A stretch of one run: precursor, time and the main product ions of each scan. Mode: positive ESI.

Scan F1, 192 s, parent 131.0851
intense (above 33% of base peak): 121.9645 131.0844
moderate (8-33%): 78.9919 84.0570 86.0946 88.0188 88.9502 90.9015 104.0121 107.9445 108.9879 113.9664 116.9871 122.0198
faint (below 8%): 84.9668 87.0240 102.0082 106.9910 113.0524 117.9907 118.9828 126.9222

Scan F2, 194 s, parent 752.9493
intense (above 33% of base peak): 622.0258 729.9399 731.9249
moderate (8-33%): 137.0800 160.9723 163.1210 222.9178 245.9383 275.0921 329.9576 353.9622 355.4278 499.9902 602.0257 602.0764 611.8989 693.9073 695.4535 709.9305 711.9196 728.9272 730.9418

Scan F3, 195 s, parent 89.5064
intense (above 33% of base peak): 77.9988 87.0037
moderate (8-33%): 82.9962
faint (below 8%): 86.0072

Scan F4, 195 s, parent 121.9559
intense (above 33% of base peak): 99.9467 113.9627
moderate (8-33%): 111.9694 117.9591
faint (below 8%): 79.0548 81.0708 81.9219 88.9926 90.9462 97.9510 100.9427 108.9559 109.9413 115.9449

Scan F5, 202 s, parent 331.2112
intense (above 33% of base peak): 331.2084
moderate (8-33%): 329.1974
faint (below 8%): 133.9635 170.9433 174.9817 197.0548 203.8514 208.8812 215.0261 225.0656 246.8649 264.8685 270.8012 276.1300 282.8829 288.0509 298.6905 299.0896 299.9873 305.9849 308.2366 329.2453

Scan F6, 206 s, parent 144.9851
intense (above 33% of base peak): 121.9657 131.9612 144.9816
faint (below 8%): 123.9636

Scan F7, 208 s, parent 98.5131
intense (above 33% of base peak): 77.9990 87.0043
moderate (8-33%): 86.0069 88.0046 96.0098
faint (below 8%): 78.9978 82.9960 90.0064 97.0055

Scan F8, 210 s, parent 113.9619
intense (above 33% of base peak): 90.9475 113.9631
moderate (8-33%): 100.9433
faint (below 8%): 83.9258 91.0006 101.9366 108.9600

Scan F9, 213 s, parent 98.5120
intense (above 33% of base peak): 77.9984 87.0039
moderate (8-33%): 82.9969 96.0084
faint (below 8%): 74.9511 78.9995 87.0385 88.0037 89.0032 90.9474 96.9526 97.0082

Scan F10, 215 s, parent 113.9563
intense (above 33% of base peak): 90.9474 100.9442
faint (below 8%): 90.9992 103.9479 108.9566

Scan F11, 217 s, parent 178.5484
intense (above 33% of base peak): 119.0480
moderate (8-33%): 87.0443 91.0567 93.0678 107.0136 107.0736 116.9627 120.0527 136.9582 137.9261 145.0365 145.9953 148.0608 156.9685 157.0161 163.1439 165.0066 167.0449 170.0225 174.9881 177.0117

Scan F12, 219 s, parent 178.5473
intense (above 33% of base peak): 84.0464 106.0500 119.0461 137.0191 137.1048 137.9631 151.0161 163.1348
moderate (8-33%): 108.9551 132.9704 151.9628 176.0628

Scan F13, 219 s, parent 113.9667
intense (above 33% of base peak): 90.9476 113.9636
moderate (8-33%): 100.9435
faint (below 8%): 88.9525 91.0019 102.0285 102.9577 108.9567

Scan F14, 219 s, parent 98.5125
intense (above 33% of base peak): 77.9997 87.0040
moderate (8-33%): 80.9735 86.0057 88.0057 89.0019 96.0101 97.0094
faint (below 8%): 90.9480

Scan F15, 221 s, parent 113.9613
intense (above 33% of base peak): 113.9632
moderate (8-33%): 90.9479 100.9424
faint (below 8%): 82.9997 89.9984 94.0084 96.9915 99.0065 101.9445 103.0094 108.9581 111.9664

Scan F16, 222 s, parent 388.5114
intense (above 33% of base peak): 115.9555 127.9454 133.9681 143.0861 149.0237 170.9953 184.9566 208.8373 220.1012 252.9308 264.8687 270.1471 275.0381 286.8848 293.6937 327.1861 328.1714 353.9494 356.2012 368.0248 373.4030 377.0174

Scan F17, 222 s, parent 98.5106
intense (above 33% of base peak): 77.9977 87.0047
moderate (8-33%): 78.9991 83.0000 88.0029 90.9459 96.0095

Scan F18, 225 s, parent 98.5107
intense (above 33% of base peak): 77.9989 87.0050
moderate (8-33%): 96.0135 97.0076
faint (below 8%): 78.9977 82.9979 84.9431 86.0055 89.0013 95.0102

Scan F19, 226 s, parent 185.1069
intense (above 33% of base peak): 142.9610 145.1023 159.9718 160.9677 161.9692 163.1174 163.9656
moderate (8-33%): 97.9665 113.9605 117.9811 122.0039 126.9578 127.0951 140.9949 141.0671 141.9610 143.9504 161.1025 163.9462 179.9785 181.9546 181.9911

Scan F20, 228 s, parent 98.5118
intense (above 33% of base peak): 77.9995 87.0038
moderate (8-33%): 82.9957 86.0066 88.0023 96.0074 97.0070
faint (below 8%): 77.0005 78.1024 90.9490 93.0012

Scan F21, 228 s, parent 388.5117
intense (above 33% of base peak): 148.9775 198.0464 199.0231 216.9664 224.9867 228.9116 243.9312 245.1973 283.2683 285.0017 291.9668 314.9007 316.8054 340.8353 342.8452 351.0750 356.9815 365.8495 368.2157 371.3673 376.9999 377.9946

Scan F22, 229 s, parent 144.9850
intense (above 33% of base peak): 121.9660 131.9617 144.9818
faint (below 8%): 122.9691 123.9629

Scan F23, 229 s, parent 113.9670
intense (above 33% of base peak): 90.9468 113.9637
moderate (8-33%): 100.9428
faint (below 8%): 81.9953 90.0001 91.0201 91.9475 92.9507 100.0259 104.0081 108.9586

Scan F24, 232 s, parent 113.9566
intense (above 33% of base peak): 90.9469 100.9427
moderate (8-33%): 108.9592
faint (below 8%): 81.9947 86.9346 91.0012 91.9985 99.0079 100.0077 103.0126

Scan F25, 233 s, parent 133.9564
intense (above 33% of base peak): 123.9642 133.9595
moderate (8-33%): 89.0414 89.0615 92.9021 122.9700 125.9651
faint (below 8%): 85.9423 106.9932 111.9390 112.9768 114.9701 121.9322

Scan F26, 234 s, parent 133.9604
intense (above 33% of base peak): 123.9620
moderate (8-33%): 79.0008 92.9021 114.9487 122.9644 133.9590
faint (below 8%): 98.9482 100.9343 105.9427 109.9495 121.9633

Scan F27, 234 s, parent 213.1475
intense (above 33% of base peak): 131.9294 213.1466
moderate (8-33%): 172.9548 195.1305
faint (below 8%): 88.9051 113.0235 127.0924 131.9741 140.9155 141.9645 146.0849 149.9322 150.0698 167.9572 169.9460 172.9866 175.0728 176.9345 184.9857 191.9471 194.0876 195.0301

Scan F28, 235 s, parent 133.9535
intense (above 33% of base peak): 123.9638
moderate (8-33%): 97.0056
faint (below 8%): 92.8996 102.0046 108.9576 111.0489 119.9429 121.9676 124.0115 124.9552

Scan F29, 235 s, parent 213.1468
intense (above 33% of base peak): 131.9299 213.1445
moderate (8-33%): 113.9412 143.9955 149.9398 169.0447
faint (below 8%): 123.0497 125.9830 129.0116 145.0180 156.9952 158.9663 171.9687 172.9564 188.9181 193.9279 194.0853

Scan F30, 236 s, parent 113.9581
intense (above 33% of base peak): 90.9469 100.9429
moderate (8-33%): 92.9462
faint (below 8%): 81.9957 85.9461 89.9625 89.9851 97.9703 99.9372 103.9343 108.9579

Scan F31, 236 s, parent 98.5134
intense (above 33% of base peak): 77.9989 87.0045 96.0093
moderate (8-33%): 82.9980 86.0056 89.9228
faint (below 8%): 88.0049 90.9214 90.9472 95.0128

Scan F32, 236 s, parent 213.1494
intense (above 33% of base peak): 131.9307
moderate (8-33%): 75.0422 83.0831 125.9871 127.0729 129.9359 137.9689 142.9968 144.9855 145.9750 149.9376 151.0373 152.9228 170.9610 172.9565 173.9410 173.9607 193.0941 196.0954 200.0906 201.8587 203.1479

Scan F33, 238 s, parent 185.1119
intense (above 33% of base peak): 163.1133 185.1144
moderate (8-33%): 97.9692 98.9666 141.9570 142.9601 143.9594 145.1045 160.9713 161.9708
faint (below 8%): 74.9761 89.0397 114.8570 114.9645 117.9798 127.1033 141.9785 143.0880 145.9270 159.9721 181.1251 181.9524

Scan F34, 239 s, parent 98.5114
intense (above 33% of base peak): 87.0039 88.0042
moderate (8-33%): 77.9972 78.9995 95.0093 96.0106
faint (below 8%): 88.9652

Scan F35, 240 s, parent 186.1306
intense (above 33% of base peak): 145.1038 163.1152
moderate (8-33%): 103.0596 127.0970 143.9614 181.1286
faint (below 8%): 75.0249 81.0702 114.9695 117.9606 117.9774 118.9885 122.9687 127.9761 136.0546 145.9302 146.1040 160.9563 163.9425 163.9641 164.1241 181.9497

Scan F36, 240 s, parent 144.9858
intense (above 33% of base peak): 121.9659 131.9616
faint (below 8%): 123.9642

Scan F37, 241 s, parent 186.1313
intense (above 33% of base peak): 145.1042 163.1157
moderate (8-33%): 127.0937 146.1061 186.1299
faint (below 8%): 75.0247 76.0250 77.0052 79.0159 83.0840 87.0287 89.0422 93.0373 99.0635 113.9620 117.9775 119.9766 128.9514 143.9600 145.9279 164.1145 181.1240

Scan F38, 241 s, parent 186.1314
intense (above 33% of base peak): 127.0935 145.1050 163.1152
moderate (8-33%): 75.0259 99.0612 143.9585 163.9396 164.1160 181.1255 186.1290
faint (below 8%): 76.0229 89.9405 109.1045 116.9505 118.9665 128.0960 128.9475 142.9691 143.0874 146.1048 161.9679 165.1144

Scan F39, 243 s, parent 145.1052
intense (above 33% of base peak): 121.9656 131.9618
faint (below 8%): 122.9669 123.9642 133.9584

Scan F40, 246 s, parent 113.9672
intense (above 33% of base peak): 90.9470 100.9431
faint (below 8%): 83.0604 87.9888 91.9480 91.9988 97.9688 101.0099 108.9553

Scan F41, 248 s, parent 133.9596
intense (above 33% of base peak): 123.9642 133.9595
moderate (8-33%): 131.9605
faint (below 8%): 84.9610 90.9042 92.8976 97.9719 107.0696 110.9089 119.9352 129.9471

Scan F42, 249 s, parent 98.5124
intense (above 33% of base peak): 77.9987 87.0045
moderate (8-33%): 85.0244 88.0199 89.0015 96.0109 96.9996
faint (below 8%): 95.0124

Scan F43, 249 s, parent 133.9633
intense (above 33% of base peak): 123.9643
moderate (8-33%): 92.9002 104.0138 125.9731
faint (below 8%): 79.0548 90.9006 91.0703 110.9072 122.9672 128.9236 131.9284

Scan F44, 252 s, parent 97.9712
intense (above 33% of base peak): 87.0036 96.0095
moderate (8-33%): 77.9990 82.9978 86.0083 97.9684
faint (below 8%): 77.9311 88.0043 89.9590 94.1307 96.0490

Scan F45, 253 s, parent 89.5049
intense (above 33% of base peak): 77.9983 87.0037
moderate (8-33%): 82.9960
faint (below 8%): 77.0021 86.0067

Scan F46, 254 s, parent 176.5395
intense (above 33% of base peak): 84.9616 97.9903 118.9206 119.0473 125.0607 131.0040 132.9595 133.9979 135.9243 149.0069 150.9911 152.9890 154.0585 158.9666 164.9770 166.0305
moderate (8-33%): 91.0550 134.9532 141.0199 157.0047 159.0836 167.9748

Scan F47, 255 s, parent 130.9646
intense (above 33% of base peak): 121.9658
moderate (8-33%): 88.0141
faint (below 8%): 78.9987 86.0187 86.0957 88.9106 88.9786 90.9030 90.9781 97.0092 101.0139 104.0099 107.9440 108.9143 108.9861 113.9630 116.9884 117.9397 118.9818 120.0251 122.0253 124.9986

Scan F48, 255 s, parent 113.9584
intense (above 33% of base peak): 90.9470 100.9432
faint (below 8%): 89.9681 90.9215 91.9432 92.0005 99.0051 103.9490

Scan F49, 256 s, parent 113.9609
intense (above 33% of base peak): 90.9471 113.9635
moderate (8-33%): 100.9435
faint (below 8%): 81.9950 89.9627 91.0013 91.9981 108.8675 108.9588

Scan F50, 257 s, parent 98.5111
intense (above 33% of base peak): 87.0038 96.0096
moderate (8-33%): 77.9996 86.0089 88.0051
faint (below 8%): 82.9960 95.0617 97.0024

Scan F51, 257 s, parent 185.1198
intense (above 33% of base peak): 97.9688 117.9804 126.9644 141.9582 142.9605 143.9613 160.9728 161.9718 173.0109
moderate (8-33%): 98.9972 101.9473 113.9604 114.9633 116.9810 127.0959 127.9729 138.9615 160.9494 163.1158 163.9392 178.9920 179.9751

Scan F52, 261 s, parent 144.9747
intense (above 33% of base peak): 121.9659 131.9615
faint (below 8%): 132.9611

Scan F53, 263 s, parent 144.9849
intense (above 33% of base peak): 121.9657 131.9616
moderate (8-33%): 144.9817
faint (below 8%): 122.9685 133.9610

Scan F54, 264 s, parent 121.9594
intense (above 33% of base peak): 99.9486 113.9635
moderate (8-33%): 81.9363 90.9484 100.9444 109.9424 115.9422
faint (below 8%): 80.9501 87.9435 91.9492 98.9286 98.9458 102.9442 107.9466 111.9658 112.0178 113.8972 115.9666 117.9472 117.9606 119.0244 120.0299

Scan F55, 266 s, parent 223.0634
intense (above 33% of base peak): 141.9591 159.9695 207.0319 223.0631
moderate (8-33%): 84.9648 95.0854 108.9438 121.0996 133.0006 140.0023 148.1189 179.1564 182.9871 186.9373 190.9997 199.9998 200.9717 201.9630 205.1944 208.0134 208.0316 209.0196

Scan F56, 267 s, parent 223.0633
intense (above 33% of base peak): 141.9581 159.9699 207.0346
moderate (8-33%): 84.9564 113.9631 119.0863 124.9669 138.9681 140.9594 141.9271 149.1297 153.9605 157.0818 161.8865 163.0031 178.1216 182.9635 183.9650 189.8759 200.9743 203.1849 209.0126

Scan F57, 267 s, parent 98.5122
intense (above 33% of base peak): 87.0049
moderate (8-33%): 77.9940 97.0093
faint (below 8%): 78.9984 96.0006

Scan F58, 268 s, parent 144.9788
intense (above 33% of base peak): 121.9656 131.9612 144.9819
faint (below 8%): 122.9673 123.9650

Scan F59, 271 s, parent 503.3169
intense (above 33% of base peak): 503.3213
moderate (8-33%): 203.1727 207.0488 276.0526 393.9793 404.8003 421.8388 464.3854 470.6762
faint (below 8%): 218.8756 239.1430 252.8808 264.0452 282.9601 321.2132 348.7597 377.1474 380.7943 400.0792 439.2613 483.4252 495.4421

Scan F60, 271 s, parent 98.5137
intense (above 33% of base peak): 77.9993 87.0049
moderate (8-33%): 82.9969 88.0043 96.0126 97.0112
faint (below 8%): 87.0305

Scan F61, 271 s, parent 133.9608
intense (above 33% of base peak): 123.9637 133.9597
moderate (8-33%): 105.9502 110.9105
faint (below 8%): 92.9021 93.9024 93.9356 98.9994 110.9368 123.9381 124.9679 125.9681

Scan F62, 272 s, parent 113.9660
intense (above 33% of base peak): 90.9473 113.9630
moderate (8-33%): 100.9435
faint (below 8%): 81.0045 81.9973 90.0012 91.0015 92.0004 97.9715 108.9553 110.9405

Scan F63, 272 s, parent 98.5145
intense (above 33% of base peak): 77.9997 87.0040 96.0089
moderate (8-33%): 83.0009 83.9985 88.0005
faint (below 8%): 87.0579 90.9895 97.0100

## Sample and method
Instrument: maXis
Study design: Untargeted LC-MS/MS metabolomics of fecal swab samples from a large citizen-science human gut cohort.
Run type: blank
Study: AmericanGut3K dataset
